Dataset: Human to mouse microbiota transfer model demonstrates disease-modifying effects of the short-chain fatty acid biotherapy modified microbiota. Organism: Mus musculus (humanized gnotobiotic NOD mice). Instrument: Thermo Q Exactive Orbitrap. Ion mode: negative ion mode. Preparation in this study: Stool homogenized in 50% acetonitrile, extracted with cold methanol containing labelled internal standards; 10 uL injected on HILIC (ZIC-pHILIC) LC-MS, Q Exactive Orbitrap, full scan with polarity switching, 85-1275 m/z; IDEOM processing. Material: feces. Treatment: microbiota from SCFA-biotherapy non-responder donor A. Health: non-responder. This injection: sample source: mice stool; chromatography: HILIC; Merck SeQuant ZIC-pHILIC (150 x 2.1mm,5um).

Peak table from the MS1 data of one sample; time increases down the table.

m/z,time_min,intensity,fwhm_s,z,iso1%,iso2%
295.0671,12.87,4.2e5,25,-,-,-
311.0763,12.87,2.9e5,29,-,-,-
232.0823,12.88,1.5e6,70,-,-,-
348.0810,12.88,7.0e5,16,-,-,-
315.2035,12.88,5.4e5,18,-,-,-
246.0610,12.88,4.3e5,26,-,-,-
221.0123,12.88,3.3e5,17,-,-,-
342.1180,12.88,3.3e5,29,-,-,-
258.1820,12.88,2.7e5,21,-,-,-
306.0572,12.90,4.3e5,31,-,-,-
183.0274,12.90,3.9e5,15,-,-,-
162.0770,12.91,1.1e6,15,-,-,-
231.0984,12.91,1.0e6,24,-,-,-
312.9140,12.91,3.1e5,66,-,-,-
368.0982,12.91,2.9e5,21,-,-,-
222.0074,12.91,2.8e5,15,-,-,-
328.1015,12.93,5.2e5,48,-,-,-
99.0449,12.93,4.2e5,14,-,-,-
255.0620,12.93,3.7e5,14,-,-,-
139.0376,12.93,2.8e5,5,-,-,-
225.0493,12.94,4.7e5,32,-,-,-
126.9048,12.94,3.2e5,19,-,-,-
310.1025,12.94,3.1e5,41,-,-,-
220.1187,12.96,2.2e6,12,1,9,-
158.1184,12.96,1.4e6,13,-,-,-
304.1031,12.96,1.2e6,74,-,-,-
307.0965,12.96,6.8e5,18,-,-,-
256.1187,12.96,2.7e5,19,-,-,-
239.0559,12.97,1.9e6,21,-,-,-
288.1216,12.97,1.5e6,41,-,-,-
167.0208,12.97,1.1e6,14,-,-,-
284.0443,12.97,1.1e6,18,-,-,-
308.0125,12.97,4.1e5,15,-,-,-
283.0454,12.97,2.9e5,45,-,-,-
273.1208,12.97,2.7e5,29,-,-,-
186.0882,12.97,2.7e5,16,-,-,-
152.9956,12.99,1.4e6,15,-,-,-
327.1023,12.99,5.6e5,15,-,-,-
203.0670,13.00,2.5e6,43,-,-,-
232.0933,13.00,4.2e5,26,-,-,-
167.9969,13.00,3.9e5,12,-,-,-
328.1329,13.00,3.4e5,18,-,-,-
165.0549,13.00,3.1e5,24,-,-,-
253.0929,13.02,1.3e6,26,-,-,-
362.1829,13.02,1.2e6,17,1,19,-
185.0122,13.02,5.1e5,13,-,-,-
318.0672,13.02,4.6e5,25,-,-,-
206.1032,13.02,2.9e5,12,-,-,-
307.0661,13.02,2.7e5,46,-,-,-
113.0355,13.03,1.8e6,18,-,-,-
242.0410,13.03,8.9e5,15,-,-,-
190.0935,13.03,8.7e5,17,-,-,-
343.0309,13.03,8.3e5,15,-,-,-
239.0764,13.03,8.0e5,31,-,-,-
132.0664,13.03,4.8e5,15,-,-,-
327.1556,13.03,3.4e5,11,-,-,-
187.0224,13.03,3.2e5,27,-,-,-
202.0485,13.05,2.6e6,16,-,-,-
94.9804,13.05,1.8e6,6,-,-,-
267.0721,13.05,1.6e6,89,-,-,-
144.0663,13.05,1.0e6,21,-,-,-
275.1083,13.05,8.3e5,19,-,-,-
204.0511,13.05,7.5e5,19,-,-,-
468.1719,13.05,4.7e5,21,-,-,-
289.0690,13.05,4.5e5,20,-,-,-
222.9146,13.05,4.1e5,67,-,-,-
488.3079,13.05,4.0e5,124,-,-,-
201.0877,13.05,3.2e5,33,-,-,-
291.0716,13.05,3.2e5,57,-,-,-
230.1143,13.05,3.1e5,31,-,-,-
317.0851,13.05,2.9e5,44,-,-,-
296.0871,13.06,1.2e6,22,-,-,-
195.0386,13.06,3.4e5,17,-,-,-
452.1403,13.06,3.1e5,19,-,-,-
280.0909,13.06,2.8e5,14,-,-,-
242.0665,13.08,1.2e6,60,-,-,-
145.0616,13.08,8.3e5,19,-,-,-
89.0240,13.08,4.9e5,16,-,-,-
401.1666,13.09,3.4e5,30,-,-,-
213.0072,13.11,4.7e5,12,-,-,-
340.1133,13.11,4.6e5,34,-,-,-
450.1255,13.11,3.8e5,28,-,-,-
311.0996,13.11,3.6e5,58,-,-,-
140.9655,13.11,3.4e5,77,-,-,-
201.0401,13.13,2.0e6,19,-,-,-
258.1085,13.13,1.7e6,17,-,-,-
202.0829,13.13,5.4e5,24,-,-,-
223.0222,13.13,4.0e5,18,-,-,-
288.0820,13.13,3.5e5,18,-,-,-
297.0836,13.13,3.1e5,21,-,-,-
327.0698,13.13,3.0e5,21,-,-,-
94.9804,13.14,1.9e6,4,-,-,-
182.9965,13.14,7.5e5,17,-,-,-
295.1034,13.16,1.5e6,46,-,-,-
429.1459,13.16,3.2e5,40,-,-,-
180.9810,13.17,1.6e6,15,-,-,-
173.0929,13.17,9.7e5,20,-,-,-
300.0712,13.17,5.2e5,59,-,-,-
411.0567,13.17,4.4e5,21,-,-,-
195.9919,13.17,2.9e5,17,-,-,-
362.1092,13.17,2.8e5,25,-,-,-
210.0441,13.19,9.7e5,16,-,-,-
207.0506,13.19,7.7e5,55,-,-,-
272.1726,13.19,4.6e5,19,-,-,-
356.0586,13.19,4.0e5,15,-,-,-
313.0973,13.20,9.3e5,18,-,-,-
403.1023,13.20,7.3e5,17,-,-,-
229.0827,13.20,5.1e5,109,-,-,-
209.0453,13.22,1.1e6,25,-,-,-
359.0747,13.22,5.2e5,42,-,-,-
223.0608,13.22,2.7e5,18,-,-,-
94.9804,13.23,1.9e6,8,-,-,-
164.0388,13.23,8.1e5,18,-,-,-
306.0911,13.23,5.5e5,16,-,-,-
256.0592,13.23,4.6e5,16,-,-,-
234.0613,13.23,4.2e5,22,-,-,-
428.1421,13.25,1.3e6,36,-,-,-
345.0795,13.25,8.0e5,87,-,-,-
256.0937,13.25,7.2e5,26,-,-,-
244.0455,13.25,6.4e5,16,-,-,-
279.0722,13.26,4.0e5,65,-,-,-
329.0866,13.26,3.0e5,39,-,-,-
314.1015,13.26,2.7e5,25,-,-,-
593.1492,13.28,5.9e5,23,1,26,-
225.0599,13.28,4.5e5,35,-,-,-
385.1717,13.28,3.1e5,22,-,-,-
201.1244,13.28,3.1e5,15,-,-,-
318.1304,13.29,2.1e6,39,1,19,-
202.0719,13.29,1.9e6,72,-,-,-
165.0550,13.29,4.2e5,18,-,-,-
276.0720,13.31,2.7e5,29,-,-,-
285.1090,13.32,7.9e5,28,-,-,-
299.1363,13.32,5.0e5,21,-,-,-
170.9968,13.32,2.9e5,17,-,-,-
174.0769,13.34,1.5e6,18,1,12,-
330.0803,13.34,1.1e6,21,1,26,-
321.0812,13.34,8.4e5,21,-,-,-
335.1229,13.34,7.1e5,14,-,-,-
115.0035,13.34,5.0e5,22,-,-,-
87.0086,13.34,4.1e5,7,-,-,-
244.1664,13.35,8.9e5,16,-,-,-
221.0123,13.35,6.0e5,16,-,-,-
378.1661,13.35,4.8e5,13,-,-,-
399.1519,13.35,3.7e5,27,-,-,-
489.1457,13.35,3.0e5,21,-,-,-
324.1305,13.35,2.7e5,53,-,-,-
156.9429,13.37,9.5e5,151,-,-,-
335.0785,13.37,4.1e5,30,-,-,-
192.0876,13.38,3.1e5,21,-,-,-
137.9865,13.40,6.0e5,10,-,-,-
427.1279,13.40,6.0e5,21,-,-,-
368.0443,13.40,2.9e5,27,-,-,-
207.0297,13.40,2.7e5,20,-,-,-
364.0488,13.43,6.6e5,22,-,-,-
289.0920,13.43,5.6e5,22,-,-,-
288.0818,13.43,3.2e5,15,-,-,-
334.0773,13.45,2.7e6,35,-,-,-
418.1464,13.45,1.4e6,31,1,20,-
440.2546,13.45,9.9e5,48,-,-,-
309.1018,13.45,7.9e5,24,-,-,-
189.0767,13.45,6.8e5,46,-,-,-
448.1077,13.45,5.2e5,18,-,-,-
279.0960,13.45,4.5e5,38,-,-,-
194.0821,13.45,4.0e5,15,-,-,-
366.0456,13.45,3.8e5,23,-,-,-
236.0576,13.45,3.1e5,33,-,-,-
238.0720,13.46,2.3e6,15,-,-,-
264.0546,13.46,4.6e5,31,-,-,-
405.0478,13.46,3.4e5,20,-,-,-
250.0382,13.46,2.7e5,24,-,-,-
713.4718,13.49,3.5e5,96,-,-,-
163.0246,13.51,9.7e5,17,-,-,-
87.0085,13.51,4.2e5,5,-,-,-
224.0223,13.51,3.9e5,19,-,-,-
187.0609,13.52,1.9e6,42,-,-,-
226.0831,13.52,1.2e6,17,-,-,-
355.1494,13.52,8.0e5,16,-,-,-
220.0823,13.52,7.2e5,44,-,-,-
351.0385,13.52,3.9e5,18,-,-,-
234.0440,13.52,3.6e5,32,-,-,-
356.1558,13.52,3.5e5,16,-,-,-
159.0660,13.54,5.4e5,42,-,-,-
235.0459,13.54,4.9e5,21,-,-,-
326.0866,13.54,3.4e5,41,-,-,-
345.1414,13.54,3.0e5,27,-,-,-
347.1101,13.54,2.8e5,27,-,-,-
284.1249,13.55,2.6e6,18,1,15,-
271.1296,13.55,4.7e5,18,-,-,-
94.0294,13.55,3.8e5,49,-,-,-
306.1062,13.55,3.7e5,15,-,-,-
243.0620,13.57,1.1e6,16,-,-,-
273.1452,13.57,7.9e5,16,-,-,-
377.1203,13.57,6.2e5,25,-,-,-
297.1066,13.57,6.0e5,26,-,-,-
205.0828,13.57,3.7e5,26,-,-,-
431.1657,13.57,3.0e5,16,-,-,-
363.1665,13.60,1.4e6,17,1,20,-
362.1325,13.60,9.2e5,16,-,-,-
94.9804,13.61,2.1e6,20,-,-,-
195.0078,13.61,4.9e5,14,-,-,-
191.0670,13.61,4.7e5,24,-,-,-
414.1387,13.61,4.2e5,16,-,-,-
274.0560,13.61,3.8e5,23,-,-,-
301.1044,13.63,1.7e6,29,1,14,-
197.0453,13.63,7.0e5,99,-,-,-
302.1355,13.64,2.6e6,18,1,16,-
303.0608,13.64,1.7e6,22,1,25,-
252.0623,13.64,5.6e5,27,-,-,-
267.0506,13.64,5.4e5,31,-,-,-
217.0176,13.64,4.9e5,20,-,-,-
390.1515,13.64,4.0e5,31,-,-,-
255.0178,13.64,2.7e5,22,-,-,-
102.0559,13.66,1.1e6,19,-,-,-
375.1392,13.66,3.8e5,19,-,-,-
324.1175,13.66,3.4e5,15,-,-,-
359.1929,13.66,3.4e5,14,-,-,-
212.0563,13.67,1.8e6,34,1,11,-
188.0439,13.67,8.7e5,19,-,-,-
264.1086,13.67,6.3e5,61,-,-,-
281.1252,13.69,7.6e5,18,-,-,-
264.0718,13.69,4.5e5,26,-,-,-
222.0694,13.69,3.4e5,25,-,-,-
122.0722,13.70,2.7e6,18,1,8,-
219.0872,13.70,4.7e5,44,-,-,-
154.0183,13.70,4.2e5,19,-,-,-
212.0671,13.70,3.0e5,16,-,-,-
358.0553,13.70,2.8e5,24,-,-,-
241.1303,13.72,6.5e5,23,-,-,-
182.0569,13.72,2.8e5,22,-,-,-
166.0620,13.73,1.8e6,18,1,11,6
346.0555,13.73,8.6e5,15,-,-,-
238.0830,13.73,5.2e5,22,-,-,-
441.2580,13.73,2.9e5,57,-,-,-
205.0351,13.75,2.2e6,26,-,-,-
272.0888,13.75,1.5e6,28,-,-,-
148.0614,13.75,3.9e5,21,-,-,-
135.0450,13.75,3.1e5,16,-,-,-
286.1052,13.76,1.1e6,37,-,-,-
409.1345,13.76,9.3e5,23,1,19,-
249.0184,13.76,5.1e5,16,-,-,-
456.1731,13.76,3.0e5,22,-,-,-
323.0786,13.76,2.7e5,18,-,-,-
313.0971,13.76,2.7e5,26,-,-,-
197.0123,13.78,4.8e5,16,-,-,-
299.0407,13.78,2.7e5,25,-,-,-
218.0777,13.80,2.9e5,28,-,-,-
191.0195,13.83,1.2e6,22,-,-,-
139.0228,13.83,8.9e5,33,-,-,-
373.1607,13.83,4.2e5,19,-,-,-
239.1145,13.84,6.6e5,15,-,-,-
225.0400,13.84,3.6e5,20,-,-,-
296.0762,13.87,7.1e5,26,-,-,-
152.0352,13.87,6.5e5,20,-,-,-
274.0808,13.87,3.8e5,15,-,-,-
270.1093,13.89,2.1e6,16,1,14,-
280.1040,13.89,1.6e6,25,1,11,-
190.0719,13.89,7.0e5,15,-,-,-
206.0666,13.89,4.4e5,25,-,-,-
206.9967,13.89,2.7e5,53,-,-,-
231.0983,13.90,1.1e6,45,-,-,-
314.1351,13.90,4.7e5,16,-,-,-
276.0485,13.90,3.1e5,21,-,-,-
415.1822,13.92,1.4e6,20,1,18,-
353.1471,13.92,5.4e5,16,-,-,-
222.0779,13.92,4.3e5,28,-,-,-
292.0903,13.92,3.4e5,16,-,-,-
242.1144,13.92,2.7e5,27,-,-,-
176.0443,13.93,3.1e5,18,-,-,-
210.0772,13.95,4.7e5,31,-,-,-
230.0126,13.95,3.3e5,23,-,-,-
371.1573,13.96,7.1e5,24,-,-,-
126.5297,13.96,4.5e5,28,-,-,-
327.1165,13.96,3.3e5,17,-,-,-
301.1403,13.98,2.7e5,20,-,-,-
373.0930,13.99,4.6e5,26,-,-,-
195.0507,14.01,2.8e6,29,-,-,-
196.0614,14.01,5.9e5,34,-,-,-
224.0674,14.01,5.7e5,16,-,-,-
248.1136,14.01,4.2e5,19,-,-,-
375.1535,14.02,3.7e5,16,-,-,-
358.1622,14.02,2.7e5,16,-,-,-
176.0562,14.04,1.3e6,24,-,-,-
414.1984,14.04,1.1e6,16,-,-,-
181.0715,14.04,8.4e5,23,-,-,-
292.1039,14.05,4.5e5,28,-,-,-
277.0558,14.05,4.1e5,54,-,-,-
343.1249,14.05,3.8e5,47,-,-,-
261.1091,14.05,3.5e5,35,-,-,-
333.0280,14.07,1.3e6,19,-,-,-
222.0981,14.07,1.1e6,24,-,-,-
306.0915,14.07,9.6e5,26,-,-,-
231.0509,14.07,7.9e5,120,-,-,-
285.0283,14.07,4.2e5,20,-,-,-
341.1343,14.08,5.6e5,27,-,-,-
245.0664,14.12,1.2e6,48,-,-,-
343.1498,14.12,4.9e5,21,-,-,-
146.0610,14.12,4.5e5,20,-,-,-
190.0508,14.13,7.3e5,18,-,-,-
202.0355,14.13,5.1e5,36,-,-,-
313.0562,14.13,3.1e5,32,-,-,-
251.0563,14.13,2.7e5,26,-,-,-
404.1308,14.15,6.7e5,27,-,-,-
336.0728,14.15,2.7e5,44,-,-,-
469.1944,14.16,3.0e5,16,-,-,-
202.0829,14.18,4.0e5,16,-,-,-
325.1147,14.18,3.9e5,28,-,-,-
335.1458,14.18,3.5e5,16,-,-,-
169.0504,14.18,3.2e5,46,-,-,-
295.1292,14.19,4.2e5,13,-,-,-
467.1404,14.19,4.2e5,53,-,-,-
251.0227,14.19,2.9e5,29,-,-,-
251.1398,14.19,2.8e5,15,-,-,-
288.1203,14.21,1.6e6,18,1,16,-
262.0388,14.21,6.9e5,41,-,-,-
311.1224,14.21,6.0e5,16,-,-,-
158.0457,14.21,5.0e5,22,-,-,-
281.1253,14.22,1.9e6,16,1,13,-
174.0769,14.22,5.9e5,37,-,-,-
170.0453,14.22,2.9e5,30,-,-,-
207.9918,14.24,1.4e6,16,-,-,-
401.1196,14.24,3.8e5,23,-,-,-
485.1498,14.25,3.6e5,45,-,-,-
424.1833,14.25,3.3e5,16,-,-,-
316.1152,14.27,1.2e6,46,1,16,-
294.0830,14.27,1.1e6,33,-,-,-
392.1935,14.27,6.7e5,17,1,27,-
203.0560,14.27,6.7e5,50,-,-,-
319.1147,14.27,6.1e5,20,-,-,-
275.0537,14.27,3.6e5,19,-,-,-
245.0429,14.27,2.7e5,16,-,-,-
487.3048,14.28,1.3e6,129,-,-,-
269.1139,14.28,1.0e6,19,-,-,-
293.0994,14.28,7.9e5,22,-,-,-
144.0664,14.28,7.4e5,26,-,-,-
329.1046,14.28,6.2e5,26,-,-,-
489.3022,14.28,4.3e5,22,-,-,-
295.0474,14.28,2.7e5,37,-,-,-
331.1498,14.30,3.9e5,25,-,-,-
295.0919,14.30,3.5e5,19,-,-,-
197.0321,14.31,5.2e5,21,-,-,-
250.0930,14.33,1.9e6,50,-,-,-
96.9696,14.33,1.4e6,21,-,-,-
320.0440,14.33,6.1e5,25,-,-,-
157.0140,14.33,5.4e5,36,-,-,-
209.0663,14.33,4.5e5,70,-,-,-
250.0387,14.33,4.5e5,27,-,-,-
377.1680,14.33,3.7e5,22,-,-,-
281.0331,14.33,3.1e5,31,-,-,-
274.1289,14.34,1.8e6,19,-,-,-
206.0568,14.34,1.4e6,31,-,-,-
98.9667,14.34,6.8e5,16,-,-,-
218.0102,14.36,5.6e5,18,-,-,-
471.1842,14.36,3.7e5,21,-,-,-
353.1467,14.36,3.5e5,16,-,-,-
89.0240,14.37,6.2e5,14,-,-,-
237.1242,14.37,5.8e5,18,-,-,-
198.0241,14.37,4.5e5,21,-,-,-
299.1358,14.39,2.9e6,18,-,-,-
382.1974,14.39,3.9e5,23,-,-,-
256.0821,14.39,3.1e5,20,-,-,-
85.0292,14.39,2.7e5,46,-,-,-
328.0889,14.41,1.6e6,19,-,-,-
237.0072,14.41,5.4e5,18,-,-,-
342.1123,14.41,3.5e5,22,-,-,-
131.0459,14.41,3.5e5,20,-,-,-
306.1383,14.42,4.3e5,26,-,-,-
167.0347,14.42,3.3e5,43,-,-,-
237.0614,14.44,9.1e5,67,-,-,-
417.1988,14.44,3.5e5,16,-,-,-
306.0829,14.44,3.1e5,21,-,-,-
230.0666,14.45,2.1e6,48,-,-,-
256.0937,14.45,9.5e5,26,1,20,-
300.1387,14.45,4.6e5,15,-,-,-
201.1241,14.45,3.0e5,20,-,-,-
254.0781,14.45,2.9e5,15,-,-,-
277.1402,14.45,2.7e5,14,-,-,-
216.0509,14.47,1.3e6,35,-,-,-
173.0453,14.47,1.2e6,37,1,12,-
260.0769,14.47,7.7e5,73,-,-,-
261.0611,14.47,4.7e5,65,-,-,-
171.0297,14.47,4.4e5,49,-,-,-
299.0779,14.47,4.3e5,38,-,-,-
357.1426,14.47,2.8e5,67,-,-,-
161.0238,14.47,2.7e5,6,-,-,-
356.1456,14.48,1.1e6,18,-,-,-
466.1181,14.48,7.3e5,19,-,-,-
187.0246,14.48,5.8e5,21,-,-,-
145.0504,14.48,4.5e5,61,-,-,-
341.1086,14.50,2.0e6,46,-,-,-
267.0290,14.50,7.7e5,17,-,-,-
286.0596,14.50,7.2e5,67,-,-,-
123.0612,14.50,5.0e5,16,-,-,-
314.0548,14.50,3.0e5,26,-,-,-
427.1828,14.50,2.8e5,22,-,-,-
430.1581,14.51,5.7e5,17,-,-,-
449.1287,14.51,4.6e5,37,-,-,-
374.1564,14.51,2.9e5,66,-,-,-
118.0508,14.53,2.5e6,20,1,6,-
249.0971,14.53,5.9e5,37,-,-,-
87.0083,14.53,3.5e5,26,-,-,-
